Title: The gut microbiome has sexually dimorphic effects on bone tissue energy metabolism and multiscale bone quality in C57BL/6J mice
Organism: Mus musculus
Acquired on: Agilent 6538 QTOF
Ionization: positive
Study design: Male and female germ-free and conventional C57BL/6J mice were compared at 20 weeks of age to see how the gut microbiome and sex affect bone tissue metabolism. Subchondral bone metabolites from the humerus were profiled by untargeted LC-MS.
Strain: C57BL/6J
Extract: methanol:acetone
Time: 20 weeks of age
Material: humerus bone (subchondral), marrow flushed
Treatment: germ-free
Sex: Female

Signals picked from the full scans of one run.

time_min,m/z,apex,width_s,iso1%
1.18,574.424,1.8e4,5,-
1.21,780.536,6.0e5,10,42
1.21,752.509,3.0e5,10,42
1.23,243.117,3.4e4,20,-
1.25,604.438,1.0e6,11,36
1.25,618.446,3.7e4,10,-
1.30,192.155,2.3e6,22,9
1.30,174.143,1.1e6,20,-
1.30,156.135,1.5e5,22,10
1.30,175.150,1.1e5,22,-
1.30,134.113,1.0e5,20,-
1.30,116.102,9.8e4,23,-
1.30,662.473,6.6e4,8,38
1.30,262.196,5.4e4,23,-
1.30,838.573,4.1e4,10,-
1.30,444.272,2.5e4,16,-
1.30,298.220,1.6e4,12,-
1.32,648.459,1.6e6,8,35
1.32,824.562,4.4e5,10,43
1.32,825.561,2.0e5,11,27
1.32,356.256,7.7e4,18,21
1.32,342.205,2.3e4,11,-
1.32,278.225,1.7e4,15,-
1.32,634.445,1.6e4,5,-
1.34,817.457,3.8e4,41,49
1.34,275.107,3.4e4,22,-
1.34,642.362,2.6e4,14,-
1.34,400.250,2.2e4,16,-
1.37,319.132,5.5e4,25,-
1.37,321.123,3.7e4,19,-
1.37,707.505,2.9e4,10,-
1.37,337.123,2.1e4,20,-
1.37,342.244,1.9e4,12,-
1.39,692.488,1.1e6,12,40
1.39,678.466,2.3e4,8,-
1.39,192.020,1.2e4,7,-
1.41,214.136,1.0e6,44,10
1.41,669.410,4.7e5,8,36
1.41,664.453,4.2e5,10,38
1.41,685.386,1.2e5,10,38
1.41,683.421,2.3e4,8,-
1.41,488.298,1.7e4,16,-
1.41,303.135,1.5e4,15,-
1.41,882.602,1.5e4,8,-
1.43,333.182,4.4e4,20,-
1.43,275.141,2.6e4,16,-
1.43,385.137,1.4e4,12,-
1.46,347.164,1.4e4,11,-
1.48,868.586,8.9e4,20,51
1.48,840.558,5.5e4,16,40
1.48,289.036,5.3e4,26,-
1.48,861.487,2.4e4,15,-
1.48,386.230,1.4e4,20,-
1.50,727.449,3.4e4,12,42
1.50,722.495,2.4e4,12,-
1.50,174.010,1.8e4,20,-
1.50,751.526,1.7e4,18,-
1.53,713.437,6.1e5,11,39
1.53,708.476,3.6e5,5,43
1.53,729.410,1.2e5,12,39
1.53,195.117,2.1e4,22,-
1.53,739.523,1.1e4,5,-
1.55,319.169,2.6e4,8,-
1.55,284.179,2.3e4,29,-
1.55,415.201,8.7e3,10,-
1.59,363.155,3.1e4,40,-
1.64,766.521,2.1e4,14,45
1.64,465.222,1.2e4,12,-
1.64,391.188,1.2e4,15,-
1.64,795.552,9.6e3,10,-
1.66,771.478,4.4e4,12,40
1.66,173.076,3.3e4,26,-
1.66,913.618,8.6e3,27,-
1.68,757.458,5.8e5,11,42
1.68,752.509,2.4e5,14,41
1.68,774.437,3.4e4,16,38
1.68,245.133,1.5e4,54,-
1.68,905.510,8.2e3,15,-
1.73,912.614,1.6e4,44,-
1.75,217.097,1.0e6,22,10
1.75,884.587,1.7e4,33,50
1.75,363.189,1.2e4,14,-
1.80,435.215,1.1e4,16,-
1.80,838.573,8.9e3,8,-
1.82,810.551,1.2e4,15,-
1.82,509.252,1.0e4,22,-
1.84,796.533,1.1e5,20,47
1.84,815.500,3.7e4,15,44
1.87,801.487,4.6e5,14,44
1.89,825.561,4.6e4,14,-
1.93,284.203,5.9e4,18,15
1.93,239.142,5.6e4,18,-
1.93,102.088,5.2e4,106,-
1.93,123.054,4.5e4,12,-
1.93,203.011,1.9e4,34,-
1.93,429.163,1.0e4,27,-
1.93,240.149,8.2e3,8,-
1.96,197.001,9.2e4,23,8
1.96,116.102,3.3e4,19,-
1.96,137.106,1.7e4,15,-
1.96,550.620,1.0e4,29,-
1.96,479.241,9.7e3,14,-
1.98,138.101,7.6e4,15,10
1.98,218.982,4.8e4,22,-
1.98,407.182,3.4e4,25,22
1.98,841.556,1.6e4,23,-
2.00,553.275,1.0e4,18,-
2.02,859.529,3.6e4,11,47
2.02,135.001,2.7e4,60,-
2.02,261.380,1.1e4,12,-
2.02,473.193,8.8e3,18,-
2.05,845.516,3.5e5,11,46
2.05,434.250,4.9e4,8,53
2.07,261.128,2.3e6,20,11
2.07,124.148,1.7e4,10,-
2.07,110.031,1.3e4,25,-
2.07,354.958,1.2e4,19,-
2.09,153.039,2.8e4,27,-
2.09,286.971,1.5e4,26,-
2.12,328.230,3.1e4,18,-
2.12,283.172,1.5e4,18,-
2.12,270.975,1.3e4,53,-
2.12,507.292,1.0e4,8,-
2.14,368.417,1.6e4,27,-
2.16,451.212,2.0e4,10,-
2.18,903.555,2.4e4,14,50
2.18,463.274,2.0e4,10,52
2.18,340.355,1.7e4,15,-
2.18,123.154,9.1e3,8,-
2.21,138.097,7.1e4,12,-
2.21,203.046,1.3e4,22,-
2.23,889.538,1.9e5,12,47
2.23,456.264,1.5e5,11,45
2.23,104.990,1.2e4,20,-
2.23,104.246,9.9e3,54,-
2.27,305.154,1.3e6,18,13
2.27,105.107,1.5e5,87,-
2.27,138.101,7.5e4,14,-
2.27,258.275,1.6e4,30,-
2.27,104.236,1.1e4,30,-
2.27,104.268,9.8e3,50,-
2.30,230.245,5.6e4,27,-
2.30,104.211,1.6e4,80,-
2.30,130.155,1.2e4,80,-
2.34,137.106,2.9e4,84,-
2.37,372.252,2.0e4,15,-
2.37,430.908,1.2e4,25,-
2.37,362.924,1.1e4,19,-
2.37,231.249,9.7e3,18,-
2.37,106.108,9.7e3,42,-
2.37,214.248,9.0e3,31,-
2.39,104.104,2.9e6,87,-
2.39,226.948,8.6e4,33,-
2.39,485.282,3.1e4,11,50
2.39,120.101,2.9e4,23,-
2.39,208.152,2.0e4,33,-
2.39,495.231,1.7e4,22,-
2.39,947.578,1.1e4,11,-
2.39,214.202,1.0e4,18,-
2.39,216.918,1.0e4,31,-
2.41,478.275,1.9e5,12,55
2.41,933.562,7.6e4,30,50
2.41,158.959,2.7e4,41,-
2.41,475.799,1.9e4,10,53
2.41,515.882,9.9e3,27,-
2.43,214.197,1.1e4,53,-
2.46,349.176,1.1e6,15,-
2.46,351.180,2.7e4,16,-
2.46,344.222,1.3e4,15,-
2.46,539.262,1.2e4,25,-
2.48,350.184,1.5e5,15,-
2.48,327.197,1.9e4,16,-
2.48,529.310,1.3e4,30,58
2.48,600.860,8.6e3,23,-
2.50,107.965,7.3e4,14,-
2.50,243.936,5.0e4,29,-
2.50,116.106,3.9e4,33,-
2.50,365.153,2.0e4,15,-
2.50,212.140,1.3e4,94,-
2.50,464.885,1.1e4,15,-
2.50,532.877,8.9e3,15,-
2.50,617.850,8.9e3,8,-
2.50,481.879,8.1e3,7,-
2.52,123.088,7.4e5,45,-
2.52,260.925,1.1e4,7,-
2.52,175.952,1.0e4,14,-
2.55,522.801,3.0e4,29,-
2.57,206.170,1.9e4,27,-
2.59,507.300,2.4e4,29,55
2.59,234.976,1.5e4,20,-
2.59,212.997,1.0e4,12,-
2.61,500.290,1.4e5,15,52
2.61,497.812,3.0e4,11,60
2.61,977.593,2.1e4,33,55
2.61,508.272,1.8e4,8,69
2.61,226.152,9.9e3,31,-
2.64,316.980,8.9e3,18,-
2.64,371.159,8.5e3,5,-
2.66,357.143,8.3e3,5,-
2.68,393.206,1.1e6,15,18
